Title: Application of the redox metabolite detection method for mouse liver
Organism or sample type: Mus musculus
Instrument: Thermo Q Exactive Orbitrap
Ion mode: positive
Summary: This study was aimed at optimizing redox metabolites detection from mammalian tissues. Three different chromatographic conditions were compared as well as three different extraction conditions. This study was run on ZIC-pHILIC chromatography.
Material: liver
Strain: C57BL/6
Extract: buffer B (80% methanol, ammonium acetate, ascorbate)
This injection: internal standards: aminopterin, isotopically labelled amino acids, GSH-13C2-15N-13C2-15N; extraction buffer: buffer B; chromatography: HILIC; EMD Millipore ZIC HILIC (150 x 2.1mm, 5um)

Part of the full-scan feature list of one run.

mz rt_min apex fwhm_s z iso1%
338.341 5.43 2.5e4 21 - -
135.080 5.43 2.5e4 24 - -
330.079 5.46 3.6e4 20 - -
308.097 5.46 2.8e4 23 - -
209.092 5.48 4.7e4 24 - -
123.117 5.48 2.9e4 27 - -
293.196 5.48 2.5e4 17 - -
111.055 5.51 6.0e4 21 - -
129.066 5.51 4.8e4 23 - -
334.338 5.51 3.4e4 27 - -
145.099 5.51 2.9e4 12 - -
317.149 5.51 2.5e4 9 - -
405.300 5.53 2.7e4 33 - -
738.659 5.53 2.2e4 17 - -
168.077 5.56 1.4e5 21 - -
217.068 5.56 6.2e4 17 - -
207.080 5.56 3.4e4 23 - -
194.175 5.56 2.7e4 14 - -
221.074 5.56 2.3e4 12 - -
186.160 5.56 2.2e4 8 - -
216.058 5.59 8.4e4 24 - -
208.191 5.59 4.0e4 97 - -
138.055 5.59 3.1e4 23 - -
278.269 5.59 3.0e4 48 - -
229.086 5.59 2.8e4 29 - -
279.180 5.59 2.7e4 17 - -
166.107 5.59 2.6e4 17 - -
81.045 5.59 2.1e4 17 - -
176.066 5.61 1.4e5 20 - -
156.077 5.61 6.5e4 27 - -
144.096 5.61 3.9e4 15 - -
862.783 5.64 2.7e4 11 - -
825.772 5.64 2.4e4 17 - -
232.129 5.66 2.4e4 11 - -
537.355 5.69 4.2e4 48 - -
280.105 5.69 3.0e4 81 - -
332.999 5.69 2.9e4 17 - -
238.180 5.69 2.7e4 18 - -
157.061 5.69 2.7e4 11 - -
109.101 5.71 3.3e4 18 - -
177.091 5.71 3.1e4 14 - -
226.097 5.71 2.9e4 12 - -
170.118 5.71 2.7e4 11 - -
768.551 5.71 2.5e4 11 - -
277.179 5.71 2.3e4 15 - -
362.218 5.74 1.6e5 18 - -
214.180 5.74 7.0e4 224 - -
455.163 5.74 5.3e4 18 - -
76.076 5.74 4.8e4 15 - -
452.394 5.74 4.6e4 143 - -
164.067 5.74 4.0e4 115 - -
241.079 5.74 3.7e4 9 - -
233.113 5.74 3.4e4 20 - -
322.910 5.74 3.2e4 50 - -
114.066 5.74 2.7e4 14 - -
284.294 5.74 2.2e4 15 - -
410.105 5.76 1.5e5 17 - -
371.315 5.76 1.1e5 386 - -
116.071 5.76 6.3e4 18 - -
204.199 5.76 5.5e4 14 - -
533.387 5.76 4.8e4 161 - -
400.305 5.76 4.7e4 208 - -
200.165 5.76 4.4e4 292 - -
129.139 5.76 4.2e4 20 - -
305.303 5.76 4.1e4 128 - -
277.103 5.76 3.7e4 21 - -
102.055 5.76 3.2e4 9 - -
234.149 5.76 3.0e4 27 - -
280.162 5.76 2.8e4 32 - -
85.028 5.79 1.4e5 9 - -
186.112 5.79 6.8e4 26 - -
322.258 5.79 4.5e4 23 - -
174.112 5.79 4.0e4 32 - -
152.071 5.79 3.8e4 18 - -
146.081 5.79 3.6e4 35 - -
137.051 5.79 3.6e4 11 - -
157.134 5.79 3.5e4 60 - -
211.169 5.79 3.3e4 72 - -
600.467 5.79 2.8e4 38 - -
346.310 5.79 2.8e4 26 - -
370.432 5.79 2.6e4 12 - -
426.210 5.79 2.3e4 23 - -
574.494 5.79 2.1e4 17 - -
432.087 5.81 3.3e4 18 - -
332.005 5.81 2.9e4 6 - -
180.159 5.81 2.6e4 18 - -
141.066 5.84 1.6e5 20 - -
145.049 5.84 1.3e5 21 - -
188.092 5.84 5.4e4 17 - -
125.096 5.84 2.2e4 15 - -
202.119 5.86 9.8e4 24 - -
342.177 5.86 6.7e4 19 - -
137.040 5.86 5.8e4 21 - -
103.956 5.86 3.4e4 20 - -
205.121 5.89 1.7e5 12 - -
332.096 5.89 1.2e5 24 - -
172.170 5.89 8.3e4 184 - -
329.025 5.89 4.8e4 13 - -
90.091 5.89 4.2e4 60 - -
168.946 5.89 3.6e4 51 - -
